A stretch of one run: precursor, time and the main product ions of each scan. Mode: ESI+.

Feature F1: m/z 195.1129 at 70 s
      m/z intensity
-------------------
  65.9075         2
  65.9112         1
  70.0659        47
  84.0813         1
  89.0603         1
  98.0606        22
 121.0075         1
 129.9855         1
 135.0439         1
 136.0474         3
 139.0185         3
 195.1127       100

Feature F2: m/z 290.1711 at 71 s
      m/z intensity
-------------------
  60.0452        31
  69.0706         3
  70.0296         2
  70.0660        14
  83.0610         2
  84.0813         3
  86.0970       100
 113.0712         2
 131.0817        25
 132.1022        20
 159.0763        39
 173.1284        23
 177.0870        33
 183.1129         2
 201.1233        38
 219.1336        14
 221.1002         2
 225.1772         2
 272.1615         8
 290.1717        16

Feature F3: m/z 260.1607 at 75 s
      m/z intensity
-------------------
  67.0549         2
  70.0659         7
  84.0813         5
  85.0653         1
  86.0970       100
  95.0494         1
 101.0711        15
 113.0602         8
 116.0711         2
 128.0706         1
 129.0660        36
 129.1025         1
 130.0501        14
 132.1019        79
 143.1178        20
 171.1135         2
 189.1234        76
 194.9439         5
 215.1400         2
 242.1022         2
 242.1479         3
 260.1602         7

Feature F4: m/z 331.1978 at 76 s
      m/z intensity
-------------------
  72.0815        51
  83.0610        32
  84.0451        43
  86.0970        65
  89.0715        60
 101.0717         7
 110.0606         6
 127.0869         7
 132.1021        51
 154.0977        24
 155.0818        17
 166.0500        14
 172.1080         6
 182.0929        20
 183.0763        32
 186.1240        36
 200.1032       100
 214.1186        24
 242.1504        12
 313.1874        33
 314.1713        25
 331.1972        34

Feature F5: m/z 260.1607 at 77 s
      m/z intensity
-------------------
  65.9263         8
  65.9301         4
  70.0658         9
  84.0813         7
  86.0971       100
 101.0713        17
 113.0599         9
 129.0659        39
 129.1024         3
 130.0499        19
 132.1020        77
 143.1178        19
 148.0603         2
 171.1136         3
 189.1234        77
 194.9441         6
 214.1073         3
 215.1394         5
 242.0919         3
 242.1491         3
 251.1492         3
 260.1604         7

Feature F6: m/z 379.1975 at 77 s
      m/z intensity
-------------------
  55.0550         4
  70.0658         2
  72.0815        57
  74.0242         1
  87.0558         2
 103.0544         1
 120.0810       100
 133.0609        29
 219.1493        43
 219.1697         2
 247.1442        53
 263.1031         4
 280.1292        12
 379.1982        25

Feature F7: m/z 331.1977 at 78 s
      m/z intensity
-------------------
  70.0658         4
  72.0815        25
  83.0611        14
  84.0450        28
  86.0970        30
  89.0715        61
 110.0601         6
 132.1021        17
 138.0546         4
 154.0979         4
 155.0816        11
 166.0497        16
 172.1081        10
 183.0766        41
 186.1241        12
 200.1030       100
 214.1185         7
 242.1495        10
 243.1340         8
 313.1909        12
 314.1710         9
 331.2007        30

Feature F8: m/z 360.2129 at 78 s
      m/z intensity
-------------------
  55.0550         6
  70.0659         4
  72.0815        81
  84.0450         6
  84.0813         5
  86.0971       100
  91.0578         2
 102.0555         2
 120.0815         1
 129.1021         4
 130.0498         4
 148.0606        28
 185.1649        82
 204.0763         1
 213.1597        82
 244.0680         1
 247.1291        12
 261.1447         2
 342.2014         1
 360.2132        33

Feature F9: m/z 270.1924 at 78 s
      m/z intensity
-------------------
  60.0565         2
  70.0658         4
  71.0498         2
  85.0402         2
  86.0970         6
  96.0811         1
  98.0605        16
 110.0604         2
 112.0871         1
 113.1077         2
 138.1276         4
 141.1024         3
 165.1386         1
 166.1227         4
 182.1646         1
 183.1492        16
 210.1607         1
 211.1441        36
 253.1656         7
 270.1924       100

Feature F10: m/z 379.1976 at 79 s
      m/z intensity
-------------------
  55.0551         4
  70.0659         3
  72.0815        56
  74.0245         1
  87.0559         4
 103.0548         1
 120.0811       100
 133.0608        24
 219.1493        38
 247.1442        46
 263.1032         3
 280.1293        12
 379.1985        21

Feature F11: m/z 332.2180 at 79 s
      m/z intensity
-------------------
  69.0707         5
  70.0659         1
  72.0816        17
  84.0451         4
  84.0814         1
  86.0971       100
 102.0558         1
 120.0658         1
 132.1021         3
 183.0773         1
 185.1649        20
 199.1806        22
 201.1058         1
 201.1233         2
 213.1599        21
 215.1394         3
 219.1341         5
 227.1755        21
 243.1342         3
 314.1714         1
 314.2080         3
 332.2181         5

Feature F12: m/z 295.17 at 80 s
      m/z intensity
-------------------
  67.0277         2
  69.0707        11
  70.0659         2
  73.0475         2
  84.0451         8
  84.0815         2
  86.0971       100
  91.0581         5
 102.0555         2
 120.0811        12
 136.0755         4
 165.0550         2
 166.0865         8
 182.0813         8
 225.0429        11
 227.0216         3
 231.1122         5
 277.1186        10

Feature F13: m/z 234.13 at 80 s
      m/z intensity
-------------------
  55.9353         7
  70.0658         5
  72.9378         4
  74.9533         3
  90.9484        11
 117.9715         3
 118.9427         5
 120.0809         3
 131.9506         3
 136.9528         4
 149.9610         4
 150.0775       100
 163.9403         6
 163.9765         4
 164.9480         8
 177.9559         4
 181.9513         6
 181.9872         4
 191.9716        13
 199.0981         3
 209.9826         6
 216.1243        11

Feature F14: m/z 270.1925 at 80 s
      m/z intensity
-------------------
  60.0565         2
  69.0706         1
  70.0659         5
  71.0500         2
  85.0402         2
  86.0971         5
  98.0605        18
 110.0606         3
 112.0873         1
 113.1076         3
 138.1277         5
 141.1023         3
 157.1088         1
 166.1226         4
 182.1649         1
 183.1493        18
 210.1608         1
 211.1441        38
 225.1716         1
 242.1964         2
 253.1658         8
 270.1925       100

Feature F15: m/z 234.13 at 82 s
      m/z intensity
-------------------
  55.9352         6
  70.0659         4
  72.9378         4
  74.9534         3
  86.0607         7
  90.9482         9
 118.9426         5
 120.0811         3
 133.0508         3
 136.9530         4
 149.9609         3
 150.0775       100
 163.9400         6
 163.9768         3
 164.9482         7
 177.9558         5
 181.9505         6
 181.9873         3
 191.9716        11
 199.0977         3
 209.9825         5
 216.1241        12

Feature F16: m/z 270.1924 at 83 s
      m/z intensity
-------------------
  60.0565         2
  70.0659        11
  71.0498         1
  72.0813         1
  85.0402         2
  86.0970         6
  98.0605        17
 110.0605         3
 112.0871         2
 113.1077         3
 138.1278         5
 141.1023         2
 157.1084         3
 166.1225         4
 182.1656         2
 183.1491        18
 210.1603         2
 211.1441        37
 228.1710         1
 242.1975         7
 253.1656         8
 270.1924       100

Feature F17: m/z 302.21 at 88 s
      m/z intensity
-------------------
  55.0550         1
  69.0707         4
  70.0658         6
  72.0815        51
  84.0814         4
  86.0970       100
 185.1649        63
 189.1234        12
 199.1807        10
 213.1598        50
 227.1751         6
 302.2075         8

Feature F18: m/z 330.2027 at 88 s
      m/z intensity
-------------------
  60.0452         2
  69.0706         2
  70.0659       100
  72.0815         2
  84.0448         3
  84.0815         2
  86.0971        21
  98.0604         3
 106.0504         4
 116.0709         3
 120.0657         2
 129.1026         2
 183.1493         6
 197.1289         3
 199.1084         4
 211.1441        13
 217.1183        73
 243.1336         1
 312.1897         3
 330.2024        52

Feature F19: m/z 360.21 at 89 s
      m/z intensity
-------------------
  56.0504         1
  69.0706         7
  70.0658         7
  72.0816         6
  73.0471         1
  84.0447         1
  84.0813         2
  86.0970       100
 148.0607         1
 185.1650         4
 199.1803        33
 213.1600         6
 227.1752        34
 247.1286         6
 360.2147        11

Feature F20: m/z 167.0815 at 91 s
      m/z intensity
-------------------
  66.0768         2
  79.0548         1
  80.0503         1
  84.9603         6
  93.0703         1
 102.9706         1
 107.0858         1
 108.0686         5
 111.0557         1
 121.0077         2
 121.0762        41
 122.0841        15
 123.0918         3
 139.0180         8
 139.0865         1
 143.9666         1
 149.0236         4
 149.0710        26
 167.0815       100

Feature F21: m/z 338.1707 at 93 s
      m/z intensity
-------------------
  56.0503         2
  70.0659        13
  72.0815        12
  74.0606         5
  84.0450         3
  84.0814         4
  86.0970         4
 102.0555         3
 103.0545         5
 120.0810       100
 129.1024         5
 130.0502         4
 136.0759         3
 173.0920        15
 182.0818         4
 191.1026         4
 191.1178        29
 219.1127        38
 221.1284         3
 249.1240         2
 320.1608        22
 338.1726         9

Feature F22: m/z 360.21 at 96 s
      m/z intensity
-------------------
  69.0707         5
  70.0659         4
  72.0815         2
  84.0815         2
  86.0970       100
 199.1805        34
 227.1752        37
 247.1288         7
 360.2121        13

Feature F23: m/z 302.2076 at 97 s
      m/z intensity
-------------------
  69.0706         5
  70.0659        10
  72.0814         5
  74.0608         3
  84.0450         3
  84.0813         7
  86.0970       100
 110.0716         3
 116.0709         1
 120.0814         2
 129.1029         5
 185.1647         3
 189.1232        10
 199.1805        46
 213.1603         3
 227.1753        26
 302.2081         6

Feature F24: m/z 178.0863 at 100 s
      m/z intensity
-------------------
  58.0659        16
  66.0507         2
  88.0221         7
  90.9482         2
  91.0547        28
 106.0655         2
 115.0545         7
 117.0575         4
 118.0653         8
 119.0493        33
 120.0809         2
 121.0649         2
 132.0444        23
 132.0808        38
 142.0650         9
 150.0550         2
 150.0917         2
 160.0756       100
 178.0864        21

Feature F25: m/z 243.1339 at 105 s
      m/z intensity
-------------------
  56.0503         2
  69.0706         5
  70.0659         7
  84.0450        57
  84.0812         2
  86.0970       100
 102.0553         2
 105.0702         2
 113.0713         2
 116.0708         2
 129.0659        18
 129.1021         2
 141.0656         7
 152.1069         2
 169.1334         2
 197.1283        91
 215.1395         3
 225.1232        60
 243.1330         7

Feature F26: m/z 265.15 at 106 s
      m/z intensity
-------------------
  55.0551         7
  57.0581         1
  70.0659         4
  72.0815       100
  84.0815         2
  86.0971         3
 116.0709         2
 120.0810        15
 129.1028         1
 136.0763         1
 166.0862        15
 219.1502         1

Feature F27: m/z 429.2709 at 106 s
      m/z intensity
-------------------
  69.0706         2
  70.0659        79
  72.0815         4
  84.0450         5
  84.0814         3
  86.0970        45
  98.9847         3
 116.0709         1
 157.1338         1
 185.1283         3
 199.1806         9
 203.1026       100
 217.1183         6
 227.1032         1
 227.1750         2
 229.1548         3
 314.1703         2
 429.2766        10

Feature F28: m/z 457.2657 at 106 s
      m/z intensity
-------------------
  70.0659       100
  72.0815        19
  84.0448         1
  84.0815         6
  86.0971        19
 116.0709         1
 129.1023         2
 148.0608         1
 185.1653         7
 227.1017         1
 245.1132        93
 457.2677        33

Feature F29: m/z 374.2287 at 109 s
      m/z intensity
-------------------
  55.0550         2
  58.0659         3
  65.8906         3
  69.0706         9
  70.0659         3
  71.0135         4
  73.0654         2
  84.0815         5
  86.0971         8
  88.0399         2
  89.0240         5
 102.0919         3
 130.1227         5
 132.0293         7
 144.0292         4
 147.1491         6
 200.0918        13
 211.1440         2
 285.1444        25
 356.2178         2
 357.2020        26
 374.2286       100

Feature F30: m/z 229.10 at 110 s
      m/z intensity
-------------------
  69.0705         1
  70.0659        11
  72.0815         2
  84.0814         4
  86.0970         5
 115.0543         2
 116.0707         3
 118.0653         1
 129.1022         3
 137.0962         1
 142.0651         2
 146.0601         2
 165.0909         2
 168.0682         1
 182.0837         1
 183.0916        83
 188.0705         3
 193.0859         3
 201.1229         1
 211.0854         1
 211.1447         1
 229.0971       100

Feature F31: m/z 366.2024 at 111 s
      m/z intensity
-------------------
  69.0706         4
  70.0658        16
  72.0813         6
  84.0812         6
  86.0970       100
 103.0546         2
 110.0714         2
 116.0706         2
 120.0810        35
 123.0443         1
 136.0758        13
 147.0446         1
 157.1335        64
 165.0547         7
 182.0813        23
 185.1284        58
 207.1132         2
 233.1648        15
 253.1189         4
 261.1598        17
 348.1902         2
 366.2050        14

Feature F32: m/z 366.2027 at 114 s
      m/z intensity
-------------------
  56.0503         2
  69.0706         5
  70.0658        13
  72.0815         5
  84.0449         2
  84.0811         7
  86.0970       100
 110.0714         4
 120.0810        21
 123.0441         1
 129.1022         4
 136.0758         9
 157.1336        62
 165.0547         6
 182.0812        20
 185.1284        52
 233.1649         8
 247.1434         1
 261.1598         6
 295.1657         1
 348.1908         1
 366.2050        14

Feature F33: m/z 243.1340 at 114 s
      m/z intensity
-------------------
  56.0504         3
  69.0706         2
  70.0659         3
  84.0450        82
  84.0814         5
  86.0971       100
 113.0716         2
 116.0711         2
 129.0662         7
 132.1020        63
 141.0659         6
 197.1285        69
 225.1232         4
 243.1340        21

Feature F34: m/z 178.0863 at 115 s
      m/z intensity
-------------------
  58.0660         6
  88.0221         3
  91.0548        13
 115.0544         4
 117.0575         2
 118.0654         5
 119.0494        14
 120.0813         1
 132.0445        14
 132.0808        23
 142.0652         7
 160.0757       100
 178.0864        19

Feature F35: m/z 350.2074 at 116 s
      m/z intensity
-------------------
  56.0503         1
  69.0707         8
  70.0658        16
  72.0814         2
  84.0814         3
  86.0970        89
 102.0557         1
 103.0543         3
 116.0709         7
 120.0810       100
 136.0618         4
 143.0815         2
 191.0852         1
 203.1390         1
 219.0806         2
 233.1649        50
 237.1232        20
 261.1598        46
 332.1313         1
 350.2096        18

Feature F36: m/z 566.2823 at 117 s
      m/z intensity
-------------------
  70.0295         2
  70.0659        69
  82.0658        17
  84.0811         2
 116.0714         4
 121.0763         2
 137.0709         9
 151.0872         1
 167.0821         1
 168.0661         1
 179.0817         2
 185.0923         7
 196.0609         2
 207.0764        13
 213.0872         2
 225.0880         3
 227.1399         2
 245.1499        11
 294.1461         5
 322.1397        10
 342.2027         4
 566.2825       100

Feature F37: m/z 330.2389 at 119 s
      m/z intensity
-------------------
  55.0550         4
  69.0706         7
  70.0659        11
  72.0815        60
  84.0815         2
  86.0970       100
 110.0714         1
 116.0709         3
 118.0863         3
 120.0810         3
 136.0760         2
 185.1648        66
 213.1596        74
 217.1551        10
 231.1709         3
 330.2395         8

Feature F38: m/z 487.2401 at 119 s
      m/z intensity
-------------------
  56.0500         1
  66.9315         3
  69.0706         2
  70.0658        83
  72.0814         5
  84.0449         2
  84.0815         2
  86.0970        36
 102.0552         2
 105.9248         1
 116.0714         1
 129.1023         2
 148.0609         2
 229.1550         2
 245.1131       100
 254.1508         1
 287.0501         1
 487.2335        13

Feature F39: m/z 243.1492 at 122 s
      m/z intensity
-------------------
  68.0502        11
  70.0659        12
  84.0450        36
  84.0815         7
  86.0971        63
 120.0809        14
 132.1018        25
 142.0655         7
 146.0605         6
 158.0601        14
 170.0600        51
 170.0970         7
 171.0918        10
 172.0755         9
 184.0758        19
 197.1284        34
 198.0907        10
 198.1279        20
 200.1068        47
 215.1191         7
 226.1225       100
 243.1503        60

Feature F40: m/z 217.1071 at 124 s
      m/z intensity
-------------------
  55.0550         9
  59.0500         2
  67.0549         1
  69.0342         2
  83.0498        38
  83.0861         2
  85.0653         3
  87.0447         2
  89.0239         4
  89.0603        16
  99.0446         2
 101.0602        17
 111.0444        68
 113.0600         6
 127.0756         6
 129.0547        18
 137.0597         2
 147.0653         2
 155.0702        84
 173.0808       100
 199.0963        12
 217.1069        94

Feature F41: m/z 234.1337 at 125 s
      m/z intensity
-------------------
  55.0551         4
  83.0498         9
  89.0602         4
 101.0600         5
 111.0444        20
 113.0600         1
 127.0752         2
 129.0548         4
 155.0702        19
 173.0808        32
 199.0963         5
 217.1070       100

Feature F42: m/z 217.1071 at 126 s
      m/z intensity
-------------------
  55.0551        18
  59.0499         2
  67.0550         2
  73.0290         2
  83.0498        34
  85.0654         3
  87.0446         2
  89.0238         3
  89.0603        16
  99.0445         3
 101.0602        17
 111.0444        67
 113.0600         5
 127.0755         5
 129.0548        14
 137.0592         1
 147.0655         2
 155.0703        87
 173.0809       100
 199.0964        13
 217.1071        96

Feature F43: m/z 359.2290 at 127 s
      m/z intensity
-------------------
  69.0706        11
  70.0659        13
  72.0816         4
  86.0971       100
  87.0560         4
  87.1005         3
 116.0708        11
 117.0744         4
 132.1025         4
 141.1021         8
 155.1181         5
 166.0863         3
 183.1133         9
 200.1395        25
 211.1083         4
 212.0917         2
 228.1344        42
 229.1187         6
 246.1454        10
 296.1972         4
 342.2031         6
 359.2293        24

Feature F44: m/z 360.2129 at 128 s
      m/z intensity
-------------------
  66.0488         6
  69.0706        13
  70.0659        12
  72.0815         5
  84.0814         3
  86.0971       100
  87.0560         1
  87.1002         4
  88.0399         8
 116.0707         3
 120.0808         2
 132.1020        13
 141.1026         5
 156.1015         6
 183.1128         7
 201.1235        64
 228.1343         4
 229.1183        60
 243.1345         3
 247.1284        11
 342.2028         4
 360.2109        16

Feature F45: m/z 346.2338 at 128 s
      m/z intensity
-------------------
  56.0502         7
  58.0659         5
  69.0706         6
  70.0659        12
  72.0814         2
  74.0607        28
  84.0450         6
  86.0606         1
  86.0970        90
 101.0713        13
 120.0810         2
 132.1021         7
 142.1226        10
 143.1178         2
 169.1332         2
 187.1440       100
 215.1390        98
 215.1602         2
 233.1496        18
 245.1852         2
 328.2241         2
 346.2336        24

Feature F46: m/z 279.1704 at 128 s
      m/z intensity
-------------------
  70.0658         3
  86.0971        97
 103.0545         4
 120.0811       100
 132.1021         2
 149.0235         8
 166.0863        11
 233.1655         3
 279.1703        21

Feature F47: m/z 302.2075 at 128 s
      m/z intensity
-------------------
  69.0706         3
  70.0659         3
  72.0814         1
  75.0561         2
  86.0971       100
 116.0710         1
 132.1021        17
 143.1180        30
 171.1128        30
 189.1235        15
 257.1865         2
 284.1110         1
 284.1973         1
 302.2075        10

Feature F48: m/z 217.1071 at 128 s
      m/z intensity
-------------------
  55.0551        18
  59.0499         3
  67.0548         3
  72.0450         2
  83.0498        32
  85.0654         3
  89.0240         2
  89.0603        16
 100.0397         9
 101.0601        15
 111.0444        64
 113.0600         7
 118.0654         2
 127.0757         5
 129.0547        16
 130.0652         3
 155.0702        81
 158.0600         2
 173.0809       100
 175.0869         5
 199.0972         9
 217.1070        89

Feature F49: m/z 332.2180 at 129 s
      m/z intensity
-------------------
  60.0452        16
  66.0671         4
  69.0707         4
  70.0659         3
  86.0971       100
  87.0559         6
 128.1071         4
 132.1021        11
 173.1286        78
 201.1234        66
 219.1341        23
 314.2079         3
 332.2181        15

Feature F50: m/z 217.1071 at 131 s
      m/z intensity
-------------------
  55.0551        20
  59.0500         2
  65.8946         4
  67.0550         3
  70.0658         3
  83.0498        38
  85.0653         3
  87.0446         3
  89.0241         3
  89.0602        17
  99.0445         3
 100.0397         2
 101.0602        17
 111.0444        66
 113.0601         6
 127.0756         6
 129.0548        19
 147.0652         3
 155.0703        86
 173.0809       100
 199.0967        11
 217.1070        97

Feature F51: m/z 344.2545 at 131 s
      m/z intensity
-------------------
  55.0551         2
  69.0705         6
  70.0660         5
  72.0815        46
  86.0970       100
 132.1023         1
 185.1649        58
 199.1803         9
 213.1597        65
 227.1752         9
 231.1710         2
 245.1862         5
 344.2539        11

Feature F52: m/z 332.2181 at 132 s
      m/z intensity
-------------------
  60.0452        14
  69.0707         2
  70.0659         4
  72.0817         2
  86.0971       100
  87.0560         2
 120.0812         2
 125.1075         2
 128.1069         3
 132.1021        15
 155.1178         3
 173.1285        44
 183.1128         3
 201.1234        61
 219.1339        37
 296.1964         2
 314.2076         7
 332.2178        21

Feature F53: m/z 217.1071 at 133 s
      m/z intensity
-------------------
  55.0551        17
  59.0499         2
  66.0888         3
  67.0549         2
  70.0658         3
  83.0498        32
  85.0653         4
  87.0445         2
  89.0604        16
 100.0396         2
 101.0602        19
 111.0444        63
 113.0599         5
 127.0756         5
 129.0548        20
 130.0321         2
 147.0649         3
 155.0703        85
 173.0139         2
 173.0809        99
 199.0965        11
 217.1069       100

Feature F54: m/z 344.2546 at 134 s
      m/z intensity
-------------------
  55.0551         4
  66.0371         1
  69.0706         5
  70.0658         3
  72.0815        48
  86.0970       100
 120.0811         1
 132.1020         2
 185.1648        56
 199.1805         4
 213.1597        67
 227.1756         4
 231.1705         7
 245.1860         3
 344.2539        10

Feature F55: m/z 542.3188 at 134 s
      m/z intensity
-------------------
  65.9786         4
  69.0706         4
  70.0659        79
  84.0448         3
  86.0970        53
 102.0552         5
 187.1077       100
 215.1389        14
 243.1340        23
 300.1917         7
 356.2178         6
 542.3192        57

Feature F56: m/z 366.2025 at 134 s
      m/z intensity
-------------------
  60.0452        18
  69.0705         5
  70.0658         7
  72.0814         1
  84.0814         2
  86.0970       100
  87.0559         7
 103.0542         1
 105.0661         2
 110.0718         1
 116.0704         1
 120.0810        38
 128.1069         8
 166.0863        34
 173.1285        98
 201.1233        88
 207.1132         4
 235.1076         2
 253.1183        18
 253.1523         5
 348.1908         2
 366.2002        17

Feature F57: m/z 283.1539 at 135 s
      m/z intensity
-------------------
  69.0342        29
  79.0548        20
  87.0448        21
  91.0545        40
  93.0705        35
 105.0704        57
 107.0859        18
 109.0649        15
 115.0394        24
 117.0700        15
 131.0857        17
 133.1014        35
 135.0804        17
 183.1164        20
 201.1279        26
 203.1063        24
 219.1381        27
 229.1222        32
 237.1484       100
 247.1330        72
 265.1431        73
 283.1534        99

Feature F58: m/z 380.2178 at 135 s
      m/z intensity
-------------------
  56.0503         6
  69.0705         3
  70.0659        16
  72.0814         5
  74.0607        42
  84.0450         3
  84.0813         3
  86.0970       100
 120.0809        40
 125.1074         6
 142.1227        20
 152.1073         8
 166.0862        31
 169.1331         3
 187.1440        50
 215.1390       100
 221.1284         2
 249.1237         2
 267.1339        33
 277.1197         3
 362.2066        12
 380.2183        38

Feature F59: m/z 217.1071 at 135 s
      m/z intensity
-------------------
  55.0551        19
  55.9352         2
  59.0500         2
  69.0341         2
  70.0658         4
  83.0498        35
  87.0448         2
  89.0238         2
  89.0603        14
  98.0603         2
 101.0602        17
 111.0444        65
 113.0597         5
 127.0753         7
 129.0548        20
 129.0696         3
 130.0321         3
 155.0703        92
 173.0135         2
 173.0808        99
 199.0962        10
 217.1068       100

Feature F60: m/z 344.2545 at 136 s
      m/z intensity
-------------------
  55.0552         4
  69.0706         3
  70.0659         6
  72.0815        53
  86.0970       100
 120.0810         1
 132.1019         4
 185.1649        61
 199.1805         4
 213.1596        62
 227.1758         5
 231.1705         5
 245.1862         7
 344.2548        11

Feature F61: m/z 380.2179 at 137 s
      m/z intensity
-------------------
  56.0502        10
  58.0660         2
  70.0660        13
  74.0607        29
  84.0450         8
  84.0814         2
  86.0606         2
  86.0971        77
 101.0714        15
 120.0810        45
 142.1230        12
 143.1178         3
 152.1069         6
 166.0862        20
 169.1335         3
 187.1441        88
 215.1391       100
 221.1284        24
 249.1237        15
 267.1345        14
 362.2074         3
 380.2191        31

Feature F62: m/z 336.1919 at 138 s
      m/z intensity
-------------------
  69.0705         1
  70.0658         6
  72.0814         2
  84.0814         1
  86.0970        29
  91.0550         1
  93.0704         1
 103.0546         6
 120.0809       100
 132.1020        10
 136.0618         4
 143.1179        11
 166.0862         5
 171.1129         3
 177.1023        20
 189.1230         9
 204.1242         3
 205.0971        24
 318.1805         1
 336.1942        12

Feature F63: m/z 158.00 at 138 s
      m/z intensity
-------------------
  60.9872         2
  78.9977        16
  97.0081        50
 102.0918         2
 106.9923        29
 111.0236         1
 120.0238         1
 121.0077         1
 125.0027       100
 130.0081         1
 139.0182         4
 148.0184         2
 158.0028         3

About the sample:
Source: Penicillium expansum
Instrument: Q Exactive Plus
Preparation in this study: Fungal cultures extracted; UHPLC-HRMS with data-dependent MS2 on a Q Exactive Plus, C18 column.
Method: UHPLC-HRMS ddMS2 C18 Q Exactive Plus
Data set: environmental fungi dataset 01
Keywords: fungi, specialized metabolism, environmental strains
